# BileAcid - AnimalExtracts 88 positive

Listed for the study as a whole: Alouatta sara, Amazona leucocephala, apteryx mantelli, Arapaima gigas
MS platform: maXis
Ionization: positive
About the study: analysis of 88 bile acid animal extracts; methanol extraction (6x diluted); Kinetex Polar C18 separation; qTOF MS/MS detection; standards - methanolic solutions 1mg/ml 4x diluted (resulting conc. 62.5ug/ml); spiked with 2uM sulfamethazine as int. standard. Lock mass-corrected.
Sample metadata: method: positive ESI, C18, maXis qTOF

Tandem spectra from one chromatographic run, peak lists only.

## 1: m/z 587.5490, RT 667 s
587.547 / 100, 184.885 / 4, 476.019 / 3, 531.290 / 3, 135.972 / 3, 585.396 / 3

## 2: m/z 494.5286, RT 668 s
494.531 / 100, 270.276 / 11, 243.250 / 7, 381.800 / 5, 401.193 / 5, 133.982 / 4, 115.969 / 4, 242.240 / 4

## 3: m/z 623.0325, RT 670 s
540.004 / 100, 623.033 / 90, 477.989 / 42, 558.012 / 35, 455.989 / 32, 393.979 / 27, 475.990 / 26, 289.942 / 23, 415.974 / 18, 621.420 / 13, 351.957 / 13, 413.975 / 13, 291.941 / 10, 541.008 / 9, 287.945 / 9, 269.937 / 9, 331.953 / 9, 559.018 / 8, 353.957 / 8, 204.977 / 7, 285.954 / 7, 479.002 / 7, 290.928 / 7, 168.004 / 7, 247.934 / 6, 416.964 / 6, 411.979 / 6, 520.009 / 6

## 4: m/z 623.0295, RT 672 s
540.004 / 100, 623.032 / 76, 558.014 / 38, 477.987 / 34, 393.967 / 22, 415.971 / 18, 475.993 / 17, 541.014 / 17, 455.983 / 16, 413.979 / 16, 331.953 / 13, 351.962 / 10, 621.426 / 10, 457.980 / 8, 290.932 / 8, 291.939 / 7, 289.942 / 7, 519.998 / 7, 248.916 / 6, 620.449 / 6, 245.940 / 6, 478.989 / 5, 125.992 / 5, 394.973 / 5, 212.914 / 5, 353.950 / 5, 559.017 / 4, 332.934 / 4

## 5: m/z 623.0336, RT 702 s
540.007 / 100, 623.035 / 74, 558.016 / 27, 477.988 / 24, 393.970 / 20, 455.984 / 17, 476.005 / 15, 331.954 / 14, 541.008 / 14, 478.995 / 13, 413.975 / 13, 415.976 / 11, 351.958 / 10, 621.413 / 9, 269.940 / 7, 268.986 / 7, 353.960 / 7, 373.967 / 7, 289.937 / 6, 311.949 / 6, 246.924 / 6, 391.975 / 6, 290.921 / 6, 349.964 / 6, 620.415 / 5, 457.991 / 5, 204.974 / 5, 333.953 / 4

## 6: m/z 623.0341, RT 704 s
623.033 / 100, 540.005 / 92, 477.987 / 27, 558.014 / 25, 415.971 / 19, 541.002 / 16, 331.956 / 15, 621.420 / 12, 475.995 / 11, 413.981 / 11, 393.967 / 9, 478.963 / 7, 455.989 / 6, 411.978 / 5, 349.964 / 5, 351.957 / 5, 291.935 / 5, 289.952 / 5, 290.932 / 5, 204.971 / 5, 250.913 / 5, 334.931 / 5, 247.956 / 5, 602.016 / 5, 352.942 / 4, 265.936 / 4, 329.961 / 4, 333.957 / 4

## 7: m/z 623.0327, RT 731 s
540.006 / 100, 623.032 / 90, 477.988 / 39, 558.018 / 36, 455.989 / 21, 475.990 / 20, 393.967 / 17, 541.011 / 13, 415.973 / 11, 351.960 / 10, 331.955 / 10, 413.973 / 9, 333.951 / 8, 457.986 / 7, 125.988 / 6, 290.928 / 6, 289.943 / 6, 216.922 / 5, 291.936 / 5, 269.936 / 5, 353.956 / 5, 621.411 / 5, 329.959 / 5, 311.945 / 5, 245.933 / 5, 274.933 / 5, 395.961 / 5, 391.973 / 4

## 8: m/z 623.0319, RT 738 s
623.031 / 100, 540.007 / 85, 477.989 / 32, 558.016 / 29, 393.969 / 20, 475.995 / 15, 455.987 / 14, 413.977 / 12, 541.008 / 11, 415.973 / 10, 289.944 / 8, 331.953 / 7, 351.958 / 7, 353.957 / 6, 457.982 / 5, 559.018 / 5, 333.949 / 4, 204.975 / 4, 373.966 / 4, 125.991 / 4, 269.939 / 3

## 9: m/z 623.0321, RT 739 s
623.032 / 100, 540.007 / 87, 477.989 / 36, 558.016 / 33, 393.970 / 21, 475.995 / 18, 455.987 / 18, 413.978 / 15, 415.971 / 12, 331.953 / 12, 541.009 / 11, 351.960 / 7, 289.944 / 6, 333.948 / 5, 457.984 / 4, 373.961 / 4, 478.992 / 4, 395.965 / 4, 329.956 / 4

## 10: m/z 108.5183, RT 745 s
102.955 / 100

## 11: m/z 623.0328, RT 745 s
540.005 / 100, 623.032 / 99, 477.988 / 35, 558.016 / 34, 393.970 / 22, 475.994 / 21, 455.987 / 21, 413.978 / 15, 415.974 / 12, 331.953 / 12, 541.008 / 10, 351.960 / 8, 457.985 / 7, 289.945 / 6, 373.966 / 5, 478.984 / 5, 353.956 / 5, 291.939 / 5, 329.960 / 4, 269.936 / 4, 333.949 / 4, 395.968 / 4, 290.929 / 4, 559.019 / 4

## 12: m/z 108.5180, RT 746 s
98.962 / 100, 99.948 / 95, 102.953 / 34, 95.955 / 29

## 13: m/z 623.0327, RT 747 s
623.032 / 100, 540.006 / 93, 477.990 / 34, 558.016 / 32, 475.994 / 22, 393.971 / 20, 455.988 / 17, 413.978 / 13, 415.972 / 12, 541.009 / 11, 331.954 / 9, 351.960 / 6, 457.982 / 5, 289.941 / 4, 373.965 / 4, 478.989 / 4, 353.956 / 4, 291.940 / 4, 269.939 / 4, 290.930 / 3

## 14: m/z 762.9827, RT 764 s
695.976 / 100, 677.962 / 80, 721.954 / 55, 602.025 / 54, 739.966 / 46, 540.005 / 31, 622.031 / 24, 705.995 / 13, 740.965 / 12, 678.966 / 11, 518.000 / 10, 718.997 / 10, 250.938 / 10, 696.971 / 10, 455.977 / 9, 719.949 / 9, 711.956 / 9, 722.955 / 9, 435.988 / 8, 477.992 / 7, 697.988 / 6, 603.026 / 6, 683.628 / 6, 635.948 / 6, 706.985 / 6, 519.987 / 5, 655.953 / 5, 673.952 / 5

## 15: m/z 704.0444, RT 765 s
644.010 / 100, 622.036 / 21, 645.018 / 19, 602.022 / 16, 685.972 / 8, 250.941 / 7, 600.659 / 4, 166.951 / 4, 526.686 / 4, 487.942 / 4, 533.711 / 4, 540.011 / 4, 563.367 / 3, 276.886 / 3, 152.972 / 3, 244.048 / 3, 582.018 / 3, 338.841 / 3

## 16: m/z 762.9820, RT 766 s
695.975 / 100, 677.964 / 68, 602.020 / 51, 739.954 / 45, 721.953 / 44, 696.971 / 32, 622.028 / 19, 540.013 / 19, 678.957 / 18, 693.977 / 14, 740.962 / 12, 722.958 / 11, 477.993 / 11, 705.986 / 10, 675.951 / 9, 603.019 / 9, 711.969 / 8, 719.971 / 8, 676.012 / 7, 517.996 / 7, 455.982 / 6, 541.006 / 6, 475.996 / 6, 393.973 / 6, 520.009 / 5, 544.017 / 5, 649.725 / 5, 502.013 / 5

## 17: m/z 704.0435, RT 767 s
644.017 / 100, 622.034 / 17, 645.008 / 17, 602.025 / 13, 646.015 / 7, 478.987 / 5, 266.914 / 5, 685.974 / 5, 588.006 / 5, 511.683 / 4, 238.891 / 4, 206.918 / 4, 592.000 / 4, 623.045 / 4, 478.835 / 4, 229.933 / 4, 495.241 / 4, 582.012 / 4, 505.154 / 4

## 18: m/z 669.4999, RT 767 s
622.030 / 100, 602.023 / 23, 623.026 / 19, 540.008 / 19, 624.034 / 7, 478.998 / 7, 477.988 / 7, 558.020 / 6, 582.022 / 6, 640.985 / 4, 256.925 / 4, 361.029 / 4, 380.884 / 4, 250.938 / 4, 172.857 / 4, 641.041 / 3, 659.958 / 3, 562.014 / 3, 603.021 / 3, 228.891 / 3, 657.928 / 3, 415.974 / 3, 605.781 / 3

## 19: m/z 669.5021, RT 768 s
622.029 / 100, 602.022 / 13, 540.010 / 10, 623.029 / 10, 582.020 / 3

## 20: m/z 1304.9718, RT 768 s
701.962 / 100, 703.958 / 43, 622.025 / 34, 1304.963 / 33, 702.967 / 29, 683.945 / 15, 266.917 / 9, 711.978 / 8, 685.943 / 7, 705.990 / 7, 615.155 / 6, 181.957 / 5, 270.913 / 5, 923.670 / 5, 623.039 / 5, 704.966 / 5, 726.986 / 4, 846.748 / 4, 1024.412 / 4

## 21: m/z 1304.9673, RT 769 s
701.964 / 100, 703.956 / 44, 622.043 / 26, 1304.977 / 18, 683.952 / 18, 711.956 / 11, 702.960 / 10, 713.948 / 9, 685.957 / 7, 704.952 / 7, 210.922 / 4, 644.009 / 4, 219.002 / 4, 308.938 / 4, 724.953 / 4, 1156.341 / 4, 1243.971 / 3

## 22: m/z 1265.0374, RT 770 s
644.012 / 100, 622.029 / 24, 645.017 / 17, 851.901 / 3, 623.034 / 3, 705.971 / 3, 871.729 / 3

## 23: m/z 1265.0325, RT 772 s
644.011 / 100, 622.034 / 17, 645.014 / 11

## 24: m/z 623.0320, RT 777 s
623.032 / 100, 540.006 / 96, 477.989 / 38, 558.017 / 34, 475.994 / 23, 393.971 / 22, 455.988 / 20, 415.973 / 14, 413.976 / 13, 541.009 / 12, 331.954 / 11, 351.959 / 9, 457.984 / 6, 289.942 / 6, 353.956 / 4, 291.939 / 4, 290.927 / 4, 269.935 / 4, 395.966 / 4, 478.986 / 4, 559.021 / 4, 125.992 / 4, 329.959 / 4, 287.948 / 4

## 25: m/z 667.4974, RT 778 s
622.028 / 100, 602.022 / 23, 623.036 / 13, 540.007 / 10, 649.007 / 4

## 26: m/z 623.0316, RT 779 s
623.032 / 100, 540.006 / 93, 477.990 / 39, 558.017 / 31, 475.994 / 22, 393.971 / 21, 455.988 / 18, 413.976 / 14, 415.971 / 13, 541.009 / 12, 331.954 / 12, 351.960 / 9, 289.943 / 5, 353.956 / 5, 457.982 / 5, 291.939 / 4, 395.966 / 4, 333.949 / 4, 290.926 / 4, 269.936 / 4, 373.965 / 4, 478.990 / 4

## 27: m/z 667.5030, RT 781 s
622.030 / 100, 602.023 / 16, 623.034 / 12, 539.998 / 6, 477.985 / 5, 582.017 / 4

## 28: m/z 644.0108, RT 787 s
644.008 / 100, 602.024 / 41, 538.006 / 11, 582.009 / 10, 540.011 / 9, 583.016 / 7, 497.997 / 7, 603.038 / 6, 546.756 / 5, 480.012 / 5, 637.976 / 5, 307.954 / 5, 622.027 / 5, 467.820 / 5, 372.841 / 4

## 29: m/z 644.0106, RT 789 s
644.012 / 100, 602.026 / 41, 582.019 / 15, 603.023 / 15, 622.036 / 6, 604.031 / 6, 540.001 / 5, 404.896 / 5, 456.005 / 5, 269.987 / 5, 274.932 / 5, 477.997 / 4, 639.998 / 4

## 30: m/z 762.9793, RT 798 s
695.974 / 100, 677.962 / 83, 602.026 / 64, 721.954 / 58, 739.965 / 39, 540.010 / 30, 705.981 / 22, 140.067 / 19, 622.026 / 19, 678.974 / 17, 693.972 / 15, 722.955 / 14, 603.039 / 13, 477.987 / 10, 518.001 / 10, 740.969 / 8, 724.003 / 8, 540.998 / 8, 718.985 / 8, 371.967 / 7, 330.942 / 7, 520.013 / 7, 719.966 / 7, 598.000 / 7, 501.997 / 7, 711.963 / 7, 478.987 / 6, 413.969 / 6

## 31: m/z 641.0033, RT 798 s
602.023 / 100, 603.033 / 12, 641.009 / 10, 582.026 / 10, 540.001 / 8, 455.990 / 8, 562.009 / 6, 518.005 / 6, 622.040 / 6, 582.079 / 5

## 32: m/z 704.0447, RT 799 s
644.009 / 100, 602.022 / 18, 645.022 / 11, 685.987 / 10, 600.032 / 3

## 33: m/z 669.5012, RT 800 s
622.029 / 100, 623.025 / 23, 602.025 / 20, 539.991 / 8, 624.038 / 7, 603.030 / 5, 558.020 / 4, 648.991 / 4, 582.017 / 3

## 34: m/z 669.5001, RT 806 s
622.027 / 100, 623.037 / 20, 602.025 / 17, 540.002 / 14, 624.028 / 10, 478.002 / 7, 558.012 / 5, 413.970 / 4, 415.971 / 4, 603.024 / 4, 476.985 / 4, 476.014 / 4, 393.978 / 4, 247.935 / 4, 641.492 / 4, 149.048 / 3, 360.048 / 3, 582.014 / 3

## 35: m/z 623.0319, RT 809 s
623.032 / 100, 540.006 / 100, 477.989 / 39, 558.016 / 32, 475.993 / 22, 393.970 / 21, 455.988 / 19, 415.972 / 15, 413.977 / 15, 541.009 / 12, 331.953 / 12, 351.959 / 8, 289.943 / 6, 457.982 / 6, 478.988 / 5, 287.948 / 4, 395.967 / 4, 291.937 / 4, 353.957 / 4, 333.951 / 4, 269.936 / 4, 290.928 / 4, 391.975 / 4, 373.962 / 4

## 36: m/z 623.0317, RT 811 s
623.031 / 100, 540.006 / 94, 477.989 / 38, 558.016 / 31, 393.970 / 21, 475.993 / 20, 455.987 / 20, 413.978 / 15, 415.971 / 13, 541.008 / 12, 331.954 / 11, 351.959 / 9, 289.942 / 6, 457.983 / 6, 478.989 / 5, 373.964 / 5, 559.017 / 4, 291.938 / 4, 353.955 / 4, 395.964 / 4, 290.927 / 4, 125.991 / 4, 269.937 / 4

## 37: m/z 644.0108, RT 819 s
644.009 / 100, 602.022 / 28, 582.015 / 7, 540.004 / 6, 518.011 / 5, 583.041 / 4, 538.002 / 4, 501.987 / 3, 603.035 / 3, 233.070 / 3, 640.982 / 3, 436.990 / 3, 599.974 / 3, 622.003 / 3, 465.124 / 3

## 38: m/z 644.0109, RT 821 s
644.012 / 100, 602.027 / 29, 582.004 / 10, 540.007 / 9, 603.023 / 8, 604.034 / 5, 455.993 / 5, 562.006 / 4, 519.992 / 4, 637.989 / 4, 209.975 / 4, 244.933 / 4, 226.972 / 4, 518.001 / 4, 568.809 / 3, 325.963 / 3, 439.984 / 3, 251.974 / 3, 368.735 / 3

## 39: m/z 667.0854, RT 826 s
622.033 / 100, 623.032 / 22, 540.007 / 19, 602.016 / 12, 477.990 / 7, 558.016 / 6, 541.003 / 4, 393.968 / 4, 518.005 / 3

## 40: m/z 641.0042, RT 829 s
602.023 / 100, 603.039 / 23, 540.006 / 9, 518.000 / 8, 622.029 / 6, 582.016 / 5, 538.020 / 5, 453.998 / 5, 393.978 / 5, 540.999 / 5, 300.990 / 4, 248.977 / 4, 251.101 / 4

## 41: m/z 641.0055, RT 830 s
602.024 / 100, 603.020 / 20, 641.006 / 10, 622.034 / 6, 582.004 / 5, 386.795 / 4, 517.989 / 3, 455.983 / 3

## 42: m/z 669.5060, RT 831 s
622.029 / 100, 623.030 / 21, 602.021 / 19, 540.012 / 7, 641.504 / 3, 477.984 / 3

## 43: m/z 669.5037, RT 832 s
622.029 / 100, 602.023 / 18, 623.036 / 13, 540.018 / 13, 624.040 / 5, 582.011 / 5, 641.001 / 5, 603.035 / 3

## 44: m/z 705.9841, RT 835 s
644.007 / 100, 705.984 / 39, 602.029 / 29, 645.020 / 16, 685.956 / 9, 622.024 / 7, 604.030 / 5, 582.017 / 5, 417.971 / 4, 648.553 / 4, 158.963 / 3

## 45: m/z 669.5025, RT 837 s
622.030 / 100, 623.035 / 15, 540.003 / 13, 602.024 / 13, 518.012 / 5, 477.990 / 4, 558.020 / 4, 582.020 / 3

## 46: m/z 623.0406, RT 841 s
623.041 / 100, 540.014 / 93, 477.996 / 34, 558.026 / 29, 393.977 / 21, 476.001 / 20, 455.994 / 17, 413.983 / 12, 415.978 / 12, 541.016 / 11, 331.958 / 11, 351.965 / 8, 457.990 / 6, 289.948 / 6, 329.963 / 4, 478.994 / 4, 290.932 / 4, 395.972 / 4, 559.028 / 4, 373.968 / 4, 353.961 / 4
